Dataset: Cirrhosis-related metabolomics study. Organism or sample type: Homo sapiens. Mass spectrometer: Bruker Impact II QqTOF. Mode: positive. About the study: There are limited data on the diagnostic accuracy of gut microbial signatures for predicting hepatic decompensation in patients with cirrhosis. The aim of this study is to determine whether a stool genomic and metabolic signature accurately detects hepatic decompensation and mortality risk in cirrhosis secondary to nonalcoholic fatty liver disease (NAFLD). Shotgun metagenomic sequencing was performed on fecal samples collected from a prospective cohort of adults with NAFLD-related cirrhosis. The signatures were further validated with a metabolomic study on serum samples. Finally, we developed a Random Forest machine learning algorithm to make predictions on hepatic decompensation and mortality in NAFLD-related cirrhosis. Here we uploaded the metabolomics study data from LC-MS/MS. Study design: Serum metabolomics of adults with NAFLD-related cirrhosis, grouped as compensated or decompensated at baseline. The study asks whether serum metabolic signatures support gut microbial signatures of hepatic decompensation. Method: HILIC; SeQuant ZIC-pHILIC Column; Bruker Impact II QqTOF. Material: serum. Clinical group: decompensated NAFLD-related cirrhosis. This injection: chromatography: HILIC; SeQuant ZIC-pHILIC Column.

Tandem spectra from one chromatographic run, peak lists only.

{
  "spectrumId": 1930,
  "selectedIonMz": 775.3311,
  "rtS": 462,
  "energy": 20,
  "data": {"184.0769": 16, "775.3325": 100}
}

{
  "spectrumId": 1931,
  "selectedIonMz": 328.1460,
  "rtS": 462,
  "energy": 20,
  "data": {"120.0848": 95, "162.0954": 63, "166.0898": 100, "208.1036": 48}
}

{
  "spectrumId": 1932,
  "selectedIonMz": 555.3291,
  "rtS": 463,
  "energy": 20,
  "data": {"555.3173": 100}
}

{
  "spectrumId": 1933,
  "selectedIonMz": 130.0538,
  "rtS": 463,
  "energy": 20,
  "data": {"84.0473": 100, "85.0511": 6, "130.0536": 9}
}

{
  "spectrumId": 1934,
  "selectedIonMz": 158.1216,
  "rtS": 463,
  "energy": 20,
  "data": {"67.0568": 3, "69.0724": 2, "70.0677": 2, "71.0521": 1, "71.0757": 3, "72.0470": 2, "72.0836": 1, "84.0836": 2, "95.0524": 2, "98.0997": 6, "102.0580": 5, "112.1153": 4, "140.1111": 1, "158.1221": 100}
}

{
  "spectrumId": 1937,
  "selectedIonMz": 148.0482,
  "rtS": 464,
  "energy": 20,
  "data": {"76.0243": 11, "84.0473": 100, "85.0137": 41, "86.0628": 13, "86.9927": 23, "102.0402": 23, "105.0036": 10, "129.0686": 7, "130.0540": 52, "131.0209": 16, "148.0470": 15}
}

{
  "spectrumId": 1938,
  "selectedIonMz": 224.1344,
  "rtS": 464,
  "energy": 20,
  "data": {"95.0527": 20, "119.0526": 29, "123.0478": 100, "147.0481": 23, "165.0599": 48, "224.1338": 22}
}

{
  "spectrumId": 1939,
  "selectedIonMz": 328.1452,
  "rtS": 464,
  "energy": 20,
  "data": {"103.0426": 43, "120.0844": 87, "162.0961": 62, "166.0921": 100, "208.1030": 36}
}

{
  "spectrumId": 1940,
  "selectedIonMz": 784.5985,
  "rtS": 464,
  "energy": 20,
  "data": {"184.0776": 100, "782.5763": 55, "784.5930": 65}
}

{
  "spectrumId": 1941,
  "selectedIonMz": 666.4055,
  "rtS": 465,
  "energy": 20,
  "data": {"664.3811": 100}
}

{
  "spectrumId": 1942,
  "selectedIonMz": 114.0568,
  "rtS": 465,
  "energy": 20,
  "data": {"70.0674": 100}
}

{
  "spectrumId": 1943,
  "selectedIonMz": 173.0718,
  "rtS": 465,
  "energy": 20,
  "data": {"68.0519": 93, "114.0591": 100}
}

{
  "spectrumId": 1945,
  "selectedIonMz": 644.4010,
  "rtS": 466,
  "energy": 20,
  "data": {"414.3047": 48, "432.3187": 51, "642.3922": 66, "644.4100": 100}
}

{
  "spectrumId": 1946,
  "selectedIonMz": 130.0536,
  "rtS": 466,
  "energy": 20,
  "data": {"73.0683": 2, "84.0474": 100, "85.0501": 8, "130.0537": 11}
}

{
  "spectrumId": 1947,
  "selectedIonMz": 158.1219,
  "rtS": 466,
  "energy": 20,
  "data": {"67.0570": 2, "69.0733": 1, "70.0686": 2, "71.0516": 1, "71.0756": 3, "72.0468": 1, "72.0831": 1, "84.0836": 2, "95.0527": 3, "98.0994": 7, "102.0583": 4, "112.1154": 4, "140.1114": 2, "158.1219": 100}
}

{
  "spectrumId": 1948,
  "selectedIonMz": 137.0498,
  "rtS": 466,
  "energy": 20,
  "data": {"110.0382": 26, "119.0389": 11, "121.0436": 14, "137.0497": 100}
}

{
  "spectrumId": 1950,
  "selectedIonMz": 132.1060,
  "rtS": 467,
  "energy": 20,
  "data": {"73.0683": 6, "84.0475": 100, "85.0506": 14, "86.0998": 4, "130.0539": 10, "132.1063": 33}
}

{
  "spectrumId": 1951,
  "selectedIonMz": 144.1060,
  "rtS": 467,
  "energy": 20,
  "data": {"84.0475": 21, "84.0837": 20, "98.0997": 7, "130.0546": 16, "144.1061": 100}
}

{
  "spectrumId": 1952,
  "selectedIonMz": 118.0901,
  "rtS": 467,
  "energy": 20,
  "data": {"118.0899": 100}
}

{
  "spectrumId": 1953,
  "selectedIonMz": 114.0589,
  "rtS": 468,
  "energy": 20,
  "data": {"68.0520": 100}
}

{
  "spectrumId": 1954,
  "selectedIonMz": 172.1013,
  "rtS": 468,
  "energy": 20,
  "data": {"68.0520": 56, "114.0585": 100, "115.0621": 11}
}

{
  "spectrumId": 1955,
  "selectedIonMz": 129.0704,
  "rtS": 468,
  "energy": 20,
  "data": {"84.0475": 100, "85.0507": 4}
}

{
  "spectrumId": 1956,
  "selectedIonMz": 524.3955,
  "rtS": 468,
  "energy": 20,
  "data": {"86.1003": 3, "104.1104": 80, "105.1140": 5, "184.0780": 100, "185.0819": 5, "341.3153": 3, "504.3516": 5, "506.3669": 6, "522.3629": 86}
}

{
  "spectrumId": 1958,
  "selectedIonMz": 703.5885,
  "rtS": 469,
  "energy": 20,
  "data": {"184.0781": 100, "185.0813": 7, "701.5721": 10, "703.5842": 46}
}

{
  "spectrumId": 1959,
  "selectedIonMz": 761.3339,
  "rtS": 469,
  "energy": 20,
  "data": {"184.0782": 94, "185.0821": 8, "299.1463": 7, "475.1776": 17, "758.5792": 100, "759.2961": 9, "759.5815": 71}
}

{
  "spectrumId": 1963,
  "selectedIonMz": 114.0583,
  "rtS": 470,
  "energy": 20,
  "data": {"68.0521": 100}
}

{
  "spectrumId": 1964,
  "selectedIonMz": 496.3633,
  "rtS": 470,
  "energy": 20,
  "data": {"86.0991": 5, "104.1106": 95, "105.1137": 6, "125.0034": 2, "184.0781": 100, "185.0813": 5, "186.0830": 1, "258.1171": 3, "313.2815": 3, "478.3354": 10, "479.3381": 3, "494.3332": 5}
}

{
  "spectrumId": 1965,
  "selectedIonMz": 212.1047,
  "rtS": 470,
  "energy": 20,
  "data": {"212.1000": 100}
}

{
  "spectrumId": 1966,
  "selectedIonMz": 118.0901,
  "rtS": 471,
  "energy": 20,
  "data": {"118.0903": 100}
}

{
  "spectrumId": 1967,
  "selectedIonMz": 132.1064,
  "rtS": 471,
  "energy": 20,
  "data": {"73.0674": 10, "84.0475": 100, "85.0506": 14, "130.0530": 13, "132.1056": 100}
}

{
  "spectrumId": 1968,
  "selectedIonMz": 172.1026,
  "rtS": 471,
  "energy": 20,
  "data": {"68.0520": 56, "114.0586": 100}
}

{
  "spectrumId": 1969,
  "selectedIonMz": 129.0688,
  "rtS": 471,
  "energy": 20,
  "data": {"84.0473": 100, "85.0511": 5}
}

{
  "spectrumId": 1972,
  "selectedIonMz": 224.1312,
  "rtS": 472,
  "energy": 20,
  "data": {"123.0482": 100, "165.0605": 56, "224.1330": 62}
}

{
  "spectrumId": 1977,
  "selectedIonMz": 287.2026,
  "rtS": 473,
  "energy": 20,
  "data": {"144.1060": 100, "145.1095": 6, "287.2032": 5}
}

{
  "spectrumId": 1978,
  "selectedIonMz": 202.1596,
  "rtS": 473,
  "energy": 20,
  "data": {"144.1061": 100, "145.1118": 5}
}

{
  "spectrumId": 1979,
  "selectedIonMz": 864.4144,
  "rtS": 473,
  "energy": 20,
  "data": {"864.4230": 100}
}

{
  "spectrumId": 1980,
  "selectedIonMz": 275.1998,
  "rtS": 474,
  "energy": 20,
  "data": {"129.0699": 33, "132.1053": 32, "144.1069": 100}
}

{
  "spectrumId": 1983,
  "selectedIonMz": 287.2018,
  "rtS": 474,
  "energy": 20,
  "data": {"144.1062": 100, "145.1097": 7, "287.2020": 3}
}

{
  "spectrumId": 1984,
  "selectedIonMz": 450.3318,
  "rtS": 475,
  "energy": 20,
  "data": {"155.0153": 61, "337.2799": 100, "339.2946": 37, "414.3065": 43, "417.2461": 35}
}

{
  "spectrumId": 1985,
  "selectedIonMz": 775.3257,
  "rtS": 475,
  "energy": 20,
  "data": {"775.3275": 100}
}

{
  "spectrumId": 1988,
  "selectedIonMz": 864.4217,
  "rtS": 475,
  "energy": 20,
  "data": {"576.2764": 13, "864.4237": 100}
}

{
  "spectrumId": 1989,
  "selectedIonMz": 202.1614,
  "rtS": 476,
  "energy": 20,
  "data": {"144.1062": 100, "145.1095": 8}
}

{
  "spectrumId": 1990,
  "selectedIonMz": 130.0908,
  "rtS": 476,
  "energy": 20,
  "data": {"84.0474": 100, "84.0842": 73, "130.0906": 13}
}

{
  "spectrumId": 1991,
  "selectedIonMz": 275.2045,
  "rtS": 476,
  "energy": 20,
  "data": {"132.1052": 50, "144.1067": 100}
}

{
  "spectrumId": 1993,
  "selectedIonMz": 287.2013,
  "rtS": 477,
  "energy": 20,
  "data": {"144.1060": 100, "145.1094": 7, "287.2024": 3}
}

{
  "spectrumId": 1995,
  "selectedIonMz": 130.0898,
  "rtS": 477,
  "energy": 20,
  "data": {"84.0475": 60, "84.0836": 100, "130.0901": 23}
}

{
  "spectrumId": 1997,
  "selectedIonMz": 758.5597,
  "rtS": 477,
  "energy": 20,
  "data": {"184.0781": 100, "475.1801": 14}
}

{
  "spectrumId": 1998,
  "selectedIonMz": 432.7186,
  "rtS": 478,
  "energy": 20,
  "data": {"144.1059": 100, "287.2021": 64}
}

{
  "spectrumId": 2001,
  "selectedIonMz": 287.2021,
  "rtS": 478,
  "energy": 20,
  "data": {"144.1060": 100, "145.1095": 7, "287.2011": 3}
}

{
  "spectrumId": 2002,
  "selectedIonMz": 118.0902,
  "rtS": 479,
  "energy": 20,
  "data": {"118.0899": 100}
}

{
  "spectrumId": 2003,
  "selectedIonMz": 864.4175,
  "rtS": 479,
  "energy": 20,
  "data": {"576.2805": 10, "864.4187": 100}
}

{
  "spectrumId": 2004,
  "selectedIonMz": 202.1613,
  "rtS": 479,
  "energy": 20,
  "data": {"144.1060": 100, "145.1086": 7}
}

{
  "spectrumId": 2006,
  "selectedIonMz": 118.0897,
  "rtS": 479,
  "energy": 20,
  "data": {"118.0898": 100}
}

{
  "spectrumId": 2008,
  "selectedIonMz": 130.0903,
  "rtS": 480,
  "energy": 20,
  "data": {"73.0674": 3, "82.0685": 3, "84.0472": 8, "84.0839": 100, "85.0873": 5, "130.0910": 20}
}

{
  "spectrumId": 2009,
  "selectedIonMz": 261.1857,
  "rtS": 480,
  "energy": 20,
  "data": {"118.0903": 27, "144.1061": 100, "145.1091": 7}
}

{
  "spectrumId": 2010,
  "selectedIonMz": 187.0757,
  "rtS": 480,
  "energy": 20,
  "data": {"84.0473": 100, "130.0538": 47}
}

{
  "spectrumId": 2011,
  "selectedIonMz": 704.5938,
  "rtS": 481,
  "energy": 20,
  "data": {"184.0781": 100, "185.0816": 6, "702.5739": 7, "704.5855": 18}
}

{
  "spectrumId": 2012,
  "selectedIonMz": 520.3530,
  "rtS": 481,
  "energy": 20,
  "data": {"104.1107": 75, "184.0779": 100, "520.3494": 74}
}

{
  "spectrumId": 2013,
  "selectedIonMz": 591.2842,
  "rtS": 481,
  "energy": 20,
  "data": {"163.0801": 100, "167.0906": 73, "591.2804": 98}
}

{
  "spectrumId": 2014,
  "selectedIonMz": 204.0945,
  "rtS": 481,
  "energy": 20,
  "data": {"84.0477": 5, "144.1062": 100, "145.1095": 12}
}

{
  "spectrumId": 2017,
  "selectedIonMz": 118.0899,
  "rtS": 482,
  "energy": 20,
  "data": {"118.0901": 100}
}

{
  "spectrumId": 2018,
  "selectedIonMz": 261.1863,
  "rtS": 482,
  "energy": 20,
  "data": {"118.0900": 32, "119.0935": 2, "144.1061": 100, "145.1094": 7, "261.1871": 2}
}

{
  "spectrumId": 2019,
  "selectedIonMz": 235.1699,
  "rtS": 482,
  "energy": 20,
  "data": {"118.0900": 100, "119.0930": 6}
}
